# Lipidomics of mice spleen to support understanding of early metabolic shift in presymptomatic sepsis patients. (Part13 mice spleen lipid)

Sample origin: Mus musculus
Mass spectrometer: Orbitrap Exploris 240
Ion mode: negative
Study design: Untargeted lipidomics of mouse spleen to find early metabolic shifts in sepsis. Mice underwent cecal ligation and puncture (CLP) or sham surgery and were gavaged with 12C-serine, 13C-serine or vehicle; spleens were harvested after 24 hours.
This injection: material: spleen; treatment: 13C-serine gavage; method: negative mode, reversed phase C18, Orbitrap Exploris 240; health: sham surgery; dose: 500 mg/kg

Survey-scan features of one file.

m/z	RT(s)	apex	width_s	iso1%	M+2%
1274.195	207	2.2e5	4	124	-
201.071	207	2.1e5	3	-	-
373.045	207	1.7e5	3	-	-
770.107	207	1.7e5	5	-	-
685.132	207	1.6e5	4	-	-
759.003	208	8.7e5	4	61	77
701.026	208	4.9e5	4	60	42
769.032	208	4.4e5	5	65	65
640.128	208	3.6e5	3	-	-
203.074	208	3.6e5	3	-	-
1116.209	208	3.1e5	3	-	-
806.037	208	3.1e5	3	44	-
773.971	208	2.9e5	5	44	53
796.009	208	2.7e5	4	-	-
743.141	208	2.7e5	3	75	-
754.063	208	2.6e5	3	-	-
700.107	208	2.6e5	4	-	-
771.110	208	2.5e5	5	67	64
696.148	208	2.5e5	3	-	-
449.043	208	2.4e5	5	-	-
701.103	208	2.3e5	5	56	-
684.134	208	2.3e5	4	-	-
597.098	208	2.2e5	3	-	-
596.100	208	2.2e5	3	-	-
771.974	208	2.1e5	4	-	-
757.013	208	1.7e5	5	-	-
595.097	209	3.5e5	3	-	-
641.103	209	3.4e5	4	58	48
745.033	209	3.1e5	3	-	-
797.009	209	2.6e5	4	77	49
814.012	209	2.5e5	5	55	69
719.966	209	1.7e5	3	-	-
341.049	211	2.4e5	25	-	-
804.013	211	1.9e5	3	66	-
741.062	212	1.3e6	4	63	45
785.092	212	9.5e5	4	66	51
759.986	212	9.3e5	3	68	75
707.076	212	9.0e5	4	68	86
795.963	212	6.3e5	4	53	105
770.017	212	3.2e5	3	-	-
674.097	212	2.7e5	3	-	-
717.104	212	2.6e5	4	-	-
711.068	212	2.4e5	7	-	-
734.095	212	2.3e5	4	65	52
215.868	213	2.5e5	14	-	-
695.129	214	1.7e5	3	-	-
681.078	215	1.1e6	3	52	36
689.974	215	5.8e5	3	48	92
700.002	215	5.4e5	3	47	59
502.137	215	1.6e5	13	-	-
744.048	215	3.4e5	5	54	-
736.018	215	2.0e5	6	-	-
693.969	215	2.0e5	4	44	17
727.123	215	1.9e5	4	-	-
815.486	215	1.8e5	4	49	-
621.111	217	6.4e5	4	49	30
630.007	217	3.3e5	4	48	96
640.036	217	3.2e5	4	47	60
207.837	219	3.6e5	13	-	-
804.013	219	1.6e5	5	70	93
205.840	220	3.5e5	14	-	-
257.819	220	1.8e5	13	-	-
255.822	220	1.6e5	14	-	-
219.845	221	5.9e5	15	-	-
221.842	221	4.1e5	14	-	-
791.486	222	3.3e5	4	-	-
832.044	223	4.1e5	12	-	-
832.093	223	2.9e5	7	-	-
538.411	223	2.6e5	3	-	-
824.061	223	2.2e5	2	-	-
829.096	224	1.5e6	8	-	-
813.032	224	1.3e6	12	-	-
830.094	224	1.2e6	8	-	-
804.138	224	7.1e5	8	44	-
521.081	224	6.2e5	4	43	-
806.043	224	3.5e5	10	65	-
771.147	224	2.7e5	8	-	-
790.175	224	2.7e5	5	-	-
298.046	225	1.2e6	4	-	-
754.178	225	9.5e5	4	-	-
709.169	225	7.8e5	5	59	39
849.123	225	7.1e5	6	64	42
763.156	225	7.0e5	5	75	66
783.096	225	6.9e5	3	47	40
1426.259	225	6.9e5	5	33	-
848.009	225	6.9e5	11	-	-
731.067	225	5.8e5	3	-	-
842.172	225	4.9e5	3	-	-
841.172	225	4.7e5	6	-	-
773.142	225	3.5e5	5	-	-
431.104	225	3.4e5	4	-	-
773.068	225	3.3e5	6	-	-
227.495	225	3.3e5	4	-	-
878.078	225	3.3e5	8	70	-
869.126	225	2.8e5	6	-	-
797.164	225	2.7e5	6	-	-
791.175	225	2.6e5	5	-	-
373.045	225	2.5e5	5	-	-
299.044	225	9.1e5	4	-	-
507.121	225	7.5e5	4	47	-
445.084	225	6.9e5	5	40	-
831.044	225	5.4e5	12	-	-
391.091	225	5.4e5	3	-	-
812.101	225	5.1e5	5	79	55
833.041	225	4.8e5	11	63	-
896.083	225	4.3e5	6	-	-
317.072	225	3.8e5	4	-	-
508.876	225	2.6e5	6	-	-
815.154	225	2.5e5	6	-	-
798.166	225	2.5e5	5	-	-
570.846	225	2.1e5	6	-	-
746.167	226	1.2e6	6	55	48
868.049	226	6.0e5	10	-	-
203.074	226	5.9e5	5	-	-
870.047	226	5.0e5	10	63	-
201.071	226	4.9e5	5	-	-
433.102	226	4.7e5	4	-	-
461.116	226	2.7e5	6	-	-
357.013	227	1.4e6	4	27	-
1425.261	227	9.9e5	6	-	-
867.127	227	3.7e5	9	77	-
816.071	227	2.4e5	10	-	-
823.062	227	5.4e5	10	-	-
831.094	227	4.9e5	8	-	-
669.120	228	1.5e6	4	-	-
443.247	228	1.1e6	5	33	9
670.121	228	1.0e6	3	67	28
869.051	228	4.0e5	9	-	-
849.009	228	3.0e5	6	-	-
1464.234	228	1.9e5	3	-	-
846.011	228	9.8e5	11	59	-
645.130	228	9.1e5	3	51	80
483.348	228	3.6e5	4	-	-
1346.245	228	2.4e5	3	98	105
841.071	228	1.8e5	5	-	-
744.047	229	1.2e6	4	57	79
844.014	229	7.2e5	10	59	-
754.075	229	6.8e5	4	74	68
734.018	229	6.6e5	3	49	97
814.031	229	6.1e5	12	51	-
738.014	229	2.8e5	3	-	-
578.141	230	4.9e5	5	41	44
559.216	230	5.2e5	6	38	-
568.112	230	4.2e5	6	45	84
784.068	233	1.5e6	4	66	53
505.051	233	2.3e5	5	47	33
667.141	233	1.6e5	5	-	-
721.125	234	8.1e5	4	61	88
748.146	234	4.4e5	5	63	49
804.014	234	2.1e5	7	61	80
256.955	236	4.5e5	12	-	-
493.242	236	2.9e5	12	35	-
221.025	236	2.7e5	36	-	-
502.138	236	1.9e5	10	26	63
210.950	237	5.4e5	12	-	-
783.113	237	4.9e5	5	64	42
299.002	237	2.3e5	11	-	-
831.094	238	4.7e5	5	55	44
841.987	238	2.5e5	4	56	-
839.990	238	2.2e5	4	56	-
850.017	238	2.1e5	4	63	69
341.049	238	1.9e5	11	18	-
261.892	238	1.6e5	10	-	-
867.517	241	4.4e5	4	61	20
378.918	241	1.9e5	30	-	-
579.070	241	1.6e5	5	41	-
671.098	242	1.5e6	3	63	42
223.028	242	1.4e6	5	-	-
239.060	242	1.3e6	5	-	-
383.189	242	7.7e5	4	-	-
297.047	242	7.5e5	10	-	-
384.195	242	3.4e5	3	-	-
743.138	242	3.3e5	4	-	-
373.045	242	2.7e5	6	21	-
504.116	242	2.6e5	5	29	68
221.889	242	2.4e5	7	-	-
219.892	242	2.4e5	7	-	-
249.978	242	2.3e5	37	-	-
315.075	242	2.0e5	5	-	-
371.065	242	1.7e5	5	-	-
298.047	242	1.6e5	10	-	-
650.458	242	1.6e5	3	-	-
202.079	242	1.1e6	10	12	-
519.103	242	9.3e5	4	46	23
849.110	242	6.8e5	3	62	65
454.134	242	6.1e5	4	34	57
448.099	242	4.7e5	5	30	14
447.064	242	4.3e5	3	32	25
412.192	242	4.0e5	5	32	-
445.085	242	3.6e5	10	-	-
402.163	242	3.3e5	4	26	42
235.926	242	3.1e5	39	-	-
421.226	242	2.5e5	4	31	-
468.186	242	2.3e5	3	-	-
495.221	242	2.2e5	5	25	-
507.120	242	2.1e5	10	-	-
283.264	242	2.0e5	4	-	-
445.238	242	1.9e5	4	-	-
523.061	242	1.7e5	4	-	-
428.187	242	1.6e5	4	-	-
685.151	243	1.1e6	5	67	54
667.141	243	1.1e6	4	60	39
821.115	243	5.2e5	4	82	68
744.137	243	3.6e5	5	72	46
203.087	243	3.5e5	9	-	-
748.146	243	1.1e6	5	56	49
885.489	243	2.5e5	5	45	-
711.148	243	2.0e5	5	-	-
712.148	243	1.6e5	3	-	-
784.068	244	8.1e5	6	61	50
774.039	244	7.4e5	5	60	79
731.153	244	6.5e5	4	-	-
732.155	244	5.1e5	4	-	-
733.153	244	3.9e5	5	45	-
725.121	245	7.7e5	14	-	-
755.114	245	6.6e5	5	64	53
629.247	245	1.9e5	3	33	97
922.077	245	3.3e5	4	64	81
903.152	245	1.9e5	4	83	70
604.461	246	3.4e5	5	38	-
645.130	246	2.6e5	11	64	78
947.181	246	2.2e5	6	78	68
828.094	247	1.2e6	5	64	49
546.174	247	4.9e5	4	33	90
510.197	247	4.5e5	4	32	63
719.149	247	3.9e5	5	-	-
870.046	247	1.7e5	5	53	33
810.033	247	1.3e6	5	51	47
808.036	247	1.2e6	5	69	-
431.032	247	8.9e5	4	34	21
521.082	247	5.8e5	5	43	32
593.122	247	3.3e5	4	-	-
461.116	247	3.0e5	10	46	31
594.123	247	2.1e5	4	-	-
224.027	247	1.7e5	5	-	-
816.075	247	1.6e5	6	-	-
723.147	248	2.4e5	9	43	-
669.118	248	1.9e5	7	-	-
745.117	249	8.7e5	4	73	58
655.068	249	3.3e5	4	54	35
781.094	249	2.6e5	4	60	77
768.109	249	6.8e5	4	50	40
859.111	249	3.8e5	5	80	57
667.194	249	2.2e5	4	56	38
844.036	249	2.1e5	4	73	51
834.004	249	2.1e5	5	72	76
740.021	250	7.3e5	5	49	50
738.022	250	5.7e5	5	62	-
711.161	250	4.0e5	4	50	49
1292.262	250	2.9e5	3	64	45
772.135	250	2.3e5	5	57	54
771.057	250	2.0e5	4	51	65
798.033	250	1.9e5	5	68	100
1290.264	250	1.9e5	3	111	-
815.081	250	1.8e5	5	-	-
521.103	250	1.7e5	5	-	-
744.048	251	5.4e5	8	67	89
726.122	251	4.2e5	8	66	28
754.079	251	2.2e5	11	61	78
803.104	251	6.0e5	4	74	63
734.018	253	3.4e5	7	55	108
843.517	253	3.8e5	5	60	17
257.819	254	1.9e5	23	-	-
229.921	254	1.6e5	15	-	-
669.120	255	1.6e5	10	-	-
829.095	255	1.6e5	6	-	-
595.101	256	2.1e5	5	60	34
861.489	257	2.6e5	5	47	-
923.459	257	1.6e5	5	48	-
859.112	258	3.9e5	4	61	49
844.035	258	3.2e5	4	74	67
747.115	258	2.2e5	3	-	-
255.822	258	1.8e5	19	-	-
781.094	258	1.7e5	3	-	-
783.094	258	1.6e5	5	46	90
834.005	259	5.3e5	5	67	85
815.081	259	4.5e5	4	64	59
215.868	259	2.7e5	34	-	-
655.067	259	2.0e5	4	56	52
341.049	259	2.3e5	22	-	-
867.517	260	3.9e5	5	66	25
798.128	261	6.0e5	9	-	-
878.144	261	3.7e5	3	-	-
843.517	261	3.5e5	4	51	-
779.115	261	2.6e5	7	-	-
780.116	261	2.1e5	8	-	-
934.066	261	3.4e5	7	76	72
574.451	261	2.4e5	5	38	-
792.142	261	2.1e5	8	-	-
974.024	261	2.0e5	7	64	82
948.119	261	1.6e5	6	-	-
910.108	261	1.6e5	5	-	-
819.517	262	6.5e5	5	53	15
790.144	262	5.4e5	8	-	-
938.089	262	3.5e5	7	81	98
849.110	262	3.3e5	5	76	69
731.065	262	3.0e5	5	-	-
732.067	262	2.6e5	4	64	38
830.095	262	1.6e5	7	-	-
949.119	262	1.6e5	3	55	-
461.116	263	3.1e5	7	36	19
930.060	263	3.1e5	6	68	45
912.013	263	2.2e5	7	59	-
975.969	263	1.6e5	3	-	-
905.978	263	1.0e6	6	60	59
871.007	263	2.2e5	9	71	-
965.080	263	1.7e5	5	-	-
903.980	264	7.4e5	6	76	-
879.116	264	2.5e5	5	48	39
653.088	264	2.3e5	8	-	-
781.114	264	2.2e5	7	-	-
787.147	264	2.0e5	5	59	-
965.992	264	2.0e5	7	-	-
789.144	264	7.8e5	8	-	-
791.143	264	4.5e5	8	-	-
717.104	264	3.6e5	10	63	49
886.013	264	3.4e5	12	-	-
869.009	264	2.3e5	6	-	-
654.089	264	1.7e5	7	-	-
860.065	265	1.2e6	10	75	57
824.145	265	4.7e5	5	81	58
888.011	265	4.6e5	10	81	54
800.137	265	4.4e5	11	-	-
719.148	265	2.0e5	5	37	61
297.047	265	2.0e5	7	-	-
837.490	265	2.0e5	5	65	-
963.991	265	1.7e5	7	67	-
820.133	265	1.6e5	5	77	52
875.142	266	1.5e6	10	73	51
202.079	266	1.4e6	10	-	-
797.126	266	1.0e6	9	-	-
203.087	266	4.5e5	10	-	-
887.015	266	3.3e5	10	-	-
899.460	266	1.8e5	3	-	-
722.050	266	4.9e5	4	57	43
834.033	266	2.5e5	5	82	67
521.083	266	2.4e5	5	-	-
522.083	266	1.7e5	5	-	-
371.066	266	1.6e5	4	-	-
784.050	267	1.5e6	5	56	41
1098.201	267	1.0e6	4	99	57
1187.250	267	9.5e5	4	118	-
639.128	267	9.5e5	5	66	51
1097.201	267	8.1e5	4	-	-
824.003	267	7.8e5	5	63	77
813.975	267	5.7e5	6	70	107
683.135	267	4.1e5	5	-	-
1026.163	267	3.9e5	3	77	52
1025.162	267	3.4e5	3	-	-
684.136	267	3.3e5	5	50	25
1116.213	267	2.4e5	3	104	53
772.025	267	2.2e5	5	-	-
1115.209	267	2.0e5	3	-	-
746.025	267	1.7e5	6	53	76
1332.173	267	1.6e5	3	118	102
755.961	268	1.4e6	6	49	61
593.122	268	8.3e5	5	56	32
788.075	268	7.9e5	6	75	89
953.122	268	6.0e5	4	-	-
769.148	268	4.8e5	5	46	39
780.046	268	4.7e5	6	57	59
799.143	268	4.6e5	6	-	-
761.996	268	3.5e5	6	55	-
805.075	268	3.3e5	3	56	64
798.101	268	2.9e5	4	67	72
720.992	268	2.8e5	5	-	-
729.024	268	2.5e5	5	58	64
779.047	268	2.3e5	5	-	-
718.995	268	2.3e5	6	58	-
771.109	268	1.7e5	5	-	-
905.519	268	1.6e5	5	-	-
567.088	268	1.6e5	5	54	-
203.082	268	1.6e5	9	-	-
753.964	268	1.1e6	6	60	-
954.123	268	5.8e5	4	84	47
778.050	268	2.5e5	3	-	-
695.130	269	6.9e5	5	48	32
714.054	269	3.0e5	6	52	57
618.477	269	2.8e5	5	35	-
786.998	269	2.2e5	7	-	-
788.998	269	1.7e5	7	-	-
704.026	270	3.9e5	5	46	84
564.344	270	1.2e6	5	36	6
346.177	270	2.8e5	5	18	-
207.837	272	4.1e5	15	-	-
217.866	272	1.8e5	15	-	-
205.840	272	3.9e5	16	-	-
299.002	272	2.0e5	15	-	-
261.892	272	1.7e5	15	-	-
843.517	274	3.8e5	5	51	-
789.144	274	3.5e5	4	64	55
215.868	274	2.9e5	15	-	-
209.834	274	1.6e5	17	-	-
520.104	274	1.6e5	8	-	-
819.518	275	3.4e5	5	51	16
744.047	277	2.7e5	9	68	76
736.016	277	1.6e5	9	-	-
669.120	278	3.0e5	8	64	39
725.121	278	3.0e5	9	63	41
519.103	278	2.8e5	8	-	-
